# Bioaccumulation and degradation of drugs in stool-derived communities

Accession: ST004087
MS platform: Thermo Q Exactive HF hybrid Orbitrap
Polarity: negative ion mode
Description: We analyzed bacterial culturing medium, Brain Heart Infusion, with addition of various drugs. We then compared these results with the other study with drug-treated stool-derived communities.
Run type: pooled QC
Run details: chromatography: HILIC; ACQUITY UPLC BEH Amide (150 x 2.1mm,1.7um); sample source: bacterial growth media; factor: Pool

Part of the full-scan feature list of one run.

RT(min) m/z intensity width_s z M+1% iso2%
0.77 162.838 2.7e5 5 - - -
0.77 210.077 2.6e5 8 - - -
0.77 213.022 1.5e5 5 - - -
0.77 371.183 1.4e5 4 - - -
0.77 250.108 8.1e5 5 1 20 -
0.77 303.125 3.1e5 3 - - -
0.77 386.198 2.3e5 3 - - -
0.77 368.219 1.6e5 7 - - -
0.78 245.093 5.2e5 4 - - -
0.78 303.084 2.5e5 7 - - -
0.78 317.078 1.6e5 3 - - -
0.78 348.170 1.3e5 3 - - -
0.79 94.994 1.0e6 3 - - -
0.79 87.044 9.0e5 3 - - -
0.79 138.055 4.2e5 11 - - -
0.79 132.867 3.7e5 10 - - -
0.79 216.930 3.6e5 2 - - -
0.79 411.103 3.0e5 4 - - -
0.79 230.960 2.4e5 2 - - -
0.79 173.056 2.2e5 2 - - -
0.79 129.030 2.1e5 5 - - -
0.79 293.055 1.8e5 5 - - -
0.79 315.156 1.6e5 7 - - -
0.79 112.990 1.4e5 2 - - -
0.79 317.151 1.3e5 3 - - -
0.80 253.002 1.0e6 3 - - -
0.80 496.283 3.0e5 3 - - -
0.80 317.125 2.9e5 5 - - -
0.80 237.041 2.8e5 4 - - -
0.80 208.061 3.0e5 7 - - -
0.80 183.780 2.4e5 5 - - -
0.81 376.157 9.1e5 3 1 24 -
0.81 153.041 5.8e5 3 - - -
0.81 255.135 5.1e5 6 - - -
0.81 201.088 4.7e5 5 - - -
0.81 362.141 4.5e5 3 - - -
0.81 467.097 3.0e5 3 - - -
0.81 370.016 2.9e5 4 - - -
0.81 358.167 2.7e5 2 - - -
0.81 491.252 2.4e5 4 - - -
0.81 182.388 2.3e5 5 - - -
0.81 154.050 2.1e5 7 - - -
0.81 439.256 1.7e5 3 - - -
0.82 309.102 1.1e6 4 - - -
0.82 301.141 1.0e6 5 1 16 -
0.82 389.154 9.3e5 3 1 19 -
0.82 219.059 7.5e5 3 - - -
0.82 329.013 6.9e5 5 - - -
0.82 157.050 6.0e5 14 - - -
0.82 295.110 5.9e5 3 - - -
0.82 232.119 5.7e5 3 - - -
0.82 251.070 4.8e5 7 - - -
0.82 366.166 4.0e5 3 - - -
0.82 248.060 4.0e5 4 - - -
0.82 189.040 3.7e5 6 - - -
0.82 297.075 3.7e5 3 - - -
0.82 283.007 3.5e5 4 - - -
0.82 221.056 3.4e5 2 - - -
0.82 441.167 3.4e5 3 - - -
0.82 217.108 3.4e5 5 - - -
0.82 197.056 3.3e5 3 - - -
0.82 246.078 3.2e5 5 - - -
0.82 233.012 3.1e5 4 - - -
0.82 184.079 3.1e5 4 - - -
0.82 195.077 2.3e5 5 - - -
0.82 215.056 2.3e5 5 - - -
0.82 157.014 2.2e5 5 - - -
0.82 345.921 2.2e5 4 - - -
0.82 343.924 2.1e5 6 - - -
0.82 420.182 2.1e5 3 - - -
0.82 179.038 2.0e5 4 - - -
0.82 241.029 2.0e5 3 - - -
0.82 169.017 1.9e5 3 - - -
0.82 427.225 1.9e5 4 - - -
0.82 193.053 1.8e5 5 - - -
0.82 146.053 1.7e5 5 - - -
0.82 179.118 1.6e5 2 - - -
0.82 311.125 1.5e5 5 - - -
0.82 231.087 8.2e5 7 1 21 -
0.82 175.061 6.1e5 13 - - -
0.82 112.016 4.5e5 3 - - -
0.82 156.030 4.5e5 3 - - -
0.82 324.010 4.3e5 3 - - -
0.82 328.157 3.4e5 3 - - -
0.82 255.018 3.2e5 2 - - -
0.82 266.115 2.9e5 4 - - -
0.82 394.198 2.4e5 3 - - -
0.82 227.089 2.2e5 5 - - -
0.82 282.019 1.9e5 3 - - -
0.82 385.188 1.8e5 9 - - -
0.82 272.114 1.7e5 5 - - -
0.82 212.093 1.7e5 5 - - -
0.82 240.088 1.6e5 4 - - -
0.82 133.050 1.6e5 7 - - -
0.82 345.135 1.6e5 4 - - -
0.82 252.037 1.5e5 4 - - -
0.82 354.082 1.5e5 4 - - -
0.83 480.172 1.1e6 3 1 30 -
0.83 151.006 9.4e5 4 - - -
0.83 243.135 8.3e5 4 - - -
0.83 374.144 7.9e5 5 1 28 -
0.83 331.156 6.3e5 3 1 23 -
0.83 194.045 5.0e5 3 - - -
0.83 257.078 3.0e5 4 - - -
0.83 269.151 3.0e5 3 - - -
0.83 509.209 2.7e5 4 - - -
0.83 247.109 2.3e5 5 - - -
0.83 134.864 2.1e5 9 - - -
0.83 148.043 1.9e5 6 - - -
0.83 88.039 1.7e5 3 - - -
0.83 229.083 1.7e5 7 - - -
0.83 123.008 1.6e5 3 - - -
0.83 72.775 1.6e5 3 - - -
0.83 154.087 1.6e5 3 - - -
0.83 184.038 1.4e5 5 - - -
0.84 216.088 1.4e6 6 1 13 -
0.84 425.209 5.1e5 7 - - -
0.84 357.167 3.5e5 9 - - -
0.84 424.225 3.1e5 3 - - -
0.84 246.991 2.9e5 3 - - -
0.84 413.209 2.1e5 3 - - -
0.84 372.183 2.1e5 3 - - -
0.84 256.950 2.1e5 4 - - -
0.84 133.991 1.9e5 3 - - -
0.84 316.119 1.8e5 5 - - -
0.84 72.774 1.6e5 3 - - -
0.84 290.107 1.5e5 4 - - -
0.84 342.204 1.1e6 5 1 22 -
0.84 283.130 6.8e5 11 - - -
0.84 200.056 3.9e5 3 - - -
0.84 226.018 2.9e5 9 - - -
0.84 410.210 2.8e5 4 - - -
0.84 444.156 1.7e5 3 - - -
0.84 155.001 1.4e5 5 - - -
0.84 218.997 1.4e5 4 - - -
0.85 425.173 6.4e5 3 1 25 -
0.85 173.062 2.9e5 5 - - -
0.85 149.024 2.8e5 5 - - -
0.85 303.099 2.8e5 6 - - -
0.85 199.072 2.2e5 5 - - -
0.85 467.082 2.2e5 3 - - -
0.85 359.078 1.7e5 3 - - -
0.85 286.177 1.7e5 4 - - -
0.85 315.922 1.6e5 5 - - -
0.85 297.109 1.5e5 3 - - -
0.85 215.009 1.4e5 6 - - -
0.86 229.119 1.3e6 9 1 10 -
0.86 325.120 1.2e6 4 1 22 -
0.86 231.077 9.5e5 5 1 14 -
0.86 332.059 9.4e5 4 1 10 34
0.86 194.996 6.2e5 6 - - -
0.86 389.052 5.6e5 7 - - -
0.86 254.067 5.1e5 4 - - -
0.86 257.067 4.2e5 8 - - -
0.86 215.067 2.8e5 4 - - -
0.86 432.145 2.6e5 3 - - -
0.86 102.019 2.5e5 5 - - -
0.86 304.048 2.4e5 4 - - -
0.86 456.194 2.3e5 3 - - -
0.86 217.065 1.9e5 4 - - -
0.86 446.292 1.9e5 2 - - -
0.86 361.096 1.8e5 4 - - -
0.86 264.094 1.5e5 4 - - -
0.87 296.082 4.7e5 4 - - -
0.87 262.097 4.4e5 5 - - -
0.87 304.079 3.4e5 6 - - -
0.87 167.034 3.2e5 8 - - -
0.87 168.066 2.0e5 8 - - -
0.87 239.997 1.8e5 6 - - -
0.87 308.081 1.7e5 5 - - -
0.87 321.110 1.5e5 2 - - -
0.87 217.052 1.4e5 3 - - -
0.87 601.159 2.3e5 4 - - -
0.87 237.088 2.0e5 4 - - -
0.87 173.926 1.6e5 4 - - -
0.87 447.192 1.4e5 6 - - -
0.88 134.046 8.8e5 5 - - -
0.88 272.125 8.1e5 6 - - -
0.88 114.019 6.4e5 7 - - -
0.88 538.209 6.2e5 3 - - -
0.88 288.092 4.2e5 5 - - -
0.88 135.010 2.3e5 9 - - -
0.88 567.247 1.8e5 4 - - -
0.88 105.016 1.5e5 3 - - -
0.89 241.083 1.4e6 5 1 12 24
0.89 253.083 3.6e5 6 - - -
0.89 89.004 1.8e5 4 - - -
0.89 241.054 5.8e5 5 - - -
0.89 241.191 5.5e5 4 - - -
0.89 143.045 2.0e5 6 - - -
0.90 468.247 9.8e5 5 - - -
0.90 169.061 8.9e5 5 - - -
0.90 355.076 4.6e5 3 - - -
0.90 276.112 3.9e5 11 - - -
0.91 272.104 1.4e6 5 1 17 -
0.91 318.110 1.0e6 6 - - -
0.91 242.094 1.5e5 4 - - -
0.91 182.045 5.5e5 7 - - -
0.91 113.008 3.3e5 4 - - -
0.91 79.956 2.9e5 3 - - -
